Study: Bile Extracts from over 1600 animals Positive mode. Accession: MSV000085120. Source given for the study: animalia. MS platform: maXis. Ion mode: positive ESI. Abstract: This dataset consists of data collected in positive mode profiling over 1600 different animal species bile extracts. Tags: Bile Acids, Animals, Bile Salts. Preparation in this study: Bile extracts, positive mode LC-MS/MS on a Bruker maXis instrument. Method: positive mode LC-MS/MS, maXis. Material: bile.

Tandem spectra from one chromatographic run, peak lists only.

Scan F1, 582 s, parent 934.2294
strong (>30%): 930.2272 931.2241 932.2235
medium (5-30%): 934.2236
weak (<5%): 226.9520 929.2336 930.0607 930.9798

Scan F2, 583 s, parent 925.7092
strong (>30%): 299.0633 355.0696 359.0294 925.7114
medium (5-30%): 223.0672 226.9515 349.1984 356.0649 357.0673 360.0315 371.0992 429.0851 430.0880 923.7166

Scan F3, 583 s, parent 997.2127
strong (>30%): 433.0727 467.0982 541.1199 542.1226 929.2233 930.2319 931.2292
medium (5-30%): 226.9509 468.1079 507.0807 543.1193 615.1381 616.1353 932.2131

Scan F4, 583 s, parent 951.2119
strong (>30%): 433.0778 467.0845 541.1179 542.1216 543.1127
medium (5-30%): 200.9474 216.9267 226.9523 336.9232 404.9125 434.0808 472.8907 615.1334 616.1376

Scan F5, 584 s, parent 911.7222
strong (>30%): 911.7231
medium (5-30%): 200.9512 226.9546 319.2260 333.1962 335.2155 336.9236 362.9289 613.4858 655.4785 909.7203
weak (<5%): 158.9635 307.1505 616.5009

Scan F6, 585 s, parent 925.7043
strong (>30%): 349.1977 925.7112
medium (5-30%): 158.9627 226.9493 299.0685 350.1992 355.0684 357.0527 371.1016 429.0859 430.9154 445.1234 669.4483 923.7357

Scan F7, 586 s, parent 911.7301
strong (>30%): 911.7308
medium (5-30%): 200.9560 226.9506 319.2144 333.2083 335.2213 336.9280 655.4952 656.5098 909.6146 909.7095
weak (<5%): 613.4140 613.4725 615.4825

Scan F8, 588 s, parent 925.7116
strong (>30%): 349.1966 925.7123
medium (5-30%): 216.9237 226.9490 349.1398 350.2075 355.0734 359.0304 362.9327 643.4527 669.4726 923.7263
weak (<5%): 356.0735 645.4659

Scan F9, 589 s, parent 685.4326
strong (>30%): 685.4327

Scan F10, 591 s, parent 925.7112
strong (>30%): 349.1938 925.7098
medium (5-30%): 226.9520 350.2088 430.9041 643.4501 669.4634 670.4677 923.7229
weak (<5%): 295.1887 310.9275 365.2383 644.4511 686.4236

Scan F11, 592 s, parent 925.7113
strong (>30%): 349.1992 925.7106
medium (5-30%): 226.9514 350.2029 643.4419 669.4635 670.4685 923.7268
weak (<5%): 200.9494 216.9208 277.1634 644.4421 644.4675 671.4933

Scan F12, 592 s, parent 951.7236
strong (>30%): 349.1983 951.7299
medium (5-30%): 200.9570 226.9463 336.9210 349.1443 350.1930 669.4645 670.4845 685.4423 949.7614
weak (<5%): 289.0172 289.1071 885.7217

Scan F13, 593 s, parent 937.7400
strong (>30%): 226.9516 937.7447
medium (5-30%): 200.9579 273.0931 278.1886 319.2289 326.8764 333.2097 336.9228 464.9312 641.5074 642.5061 803.6478 935.7245

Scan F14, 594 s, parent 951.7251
strong (>30%): 349.1988 951.7276
medium (5-30%): 200.9517 216.9258 226.9529 270.9825 336.9286 350.1985 404.9175 669.4684 670.4724 884.7292
weak (<5%): 158.9637 289.0679

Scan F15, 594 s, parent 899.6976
strong (>30%): 226.9493 349.1995 899.7054
medium (5-30%): 200.9529 218.9278 350.1916 352.8855 420.8824 430.9034 643.4503 685.3759 829.6178 831.6539 897.7000

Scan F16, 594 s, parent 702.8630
strong (>30%): 226.9536
medium (5-30%): 158.9645 294.9456 362.9219
weak (<5%): 174.9585 227.9590

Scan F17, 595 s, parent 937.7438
strong (>30%): 226.9549 937.7440
medium (5-30%): 158.9664 200.9492 273.0971 278.1925 319.2115 362.9198 639.4820 641.5034 655.5030 866.6846 935.6611 935.7130

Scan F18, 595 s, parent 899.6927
strong (>30%): 226.9496 349.1980 643.4547 897.7229
medium (5-30%): 158.9592 216.9297 226.8945 294.9446 349.1610 352.8874 362.9289 420.8782 644.4603 830.6498

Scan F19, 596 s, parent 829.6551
strong (>30%): 226.9535 829.6470
medium (5-30%): 158.9668 216.9145 225.1106 319.2265 352.9021 362.9155 430.9167 523.4058 545.3768 547.3937 605.5551 827.6801

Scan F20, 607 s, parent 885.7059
strong (>30%): 226.9511 270.9782 883.6918
medium (5-30%): 134.9934 158.9588 200.9550 226.9209 333.2050 362.9284 474.9410 627.4595 629.4401 817.6505 882.7313

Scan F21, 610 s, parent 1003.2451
strong (>30%): 1003.2461
weak (<5%): 223.0648 226.9515 299.0649 300.0670 355.0696 356.0657 357.0710 359.0342 371.0989 372.0950 373.0998 429.0890 937.7251

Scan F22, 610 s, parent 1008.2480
strong (>30%): 1004.2491 1005.2452 1006.2435
medium (5-30%): 1003.2491 1008.2447
weak (<5%): 226.9541

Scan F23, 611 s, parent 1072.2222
strong (>30%): 507.0952 541.1153 542.1196 543.1181 1003.2493 1004.2471 1005.2460
medium (5-30%): 467.0997 468.1016 508.0931 581.0981 615.1359 616.1352 1006.2579

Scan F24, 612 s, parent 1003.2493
strong (>30%): 1003.2490
weak (<5%): 226.9534 299.0536 355.0717 356.0663 357.0666 359.0334 360.0322 361.0273 362.9278 371.1047 372.1012 429.0928 430.0980

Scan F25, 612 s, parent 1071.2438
strong (>30%): 467.0982 507.0893 541.1199 542.1233 1003.2449 1004.2428 1005.2477
medium (5-30%): 226.9534 508.0998 543.0847 543.1198 615.1475 616.1427 1006.2549

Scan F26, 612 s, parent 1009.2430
strong (>30%): 1005.2456 1006.2501 1007.2456
medium (5-30%): 1004.2596 1005.0754 1009.2391
weak (<5%): 200.9541 226.9520 430.9192 1004.2043 1004.9466 1005.0142 1005.9495 1007.0281

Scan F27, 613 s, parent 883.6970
strong (>30%): 200.9575 226.9523 883.6946
medium (5-30%): 270.9693 270.9865 333.2020 336.9289 349.1975 406.9554 472.8931 627.4695 880.7188 881.7050 881.7382

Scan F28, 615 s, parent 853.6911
strong (>30%): 226.9512 853.6852
medium (5-30%): 158.9673 291.1964 293.2074 305.2087 319.1955 319.2285 349.2043 378.9117 430.9183 599.4771 601.4685 611.4681

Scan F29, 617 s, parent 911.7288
strong (>30%): 909.7224 911.7297
medium (5-30%): 158.9666 200.9533 216.9299 226.9554 270.9830 319.2247 333.2080 335.2068 362.9179 615.4904 631.4824 653.4677

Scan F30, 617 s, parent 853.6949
strong (>30%): 226.9514 853.6839
medium (5-30%): 158.9598 243.9394 291.1964 310.9230 319.2245 336.9183 378.9136 430.9078 447.9109 571.4385 599.4437 611.4388
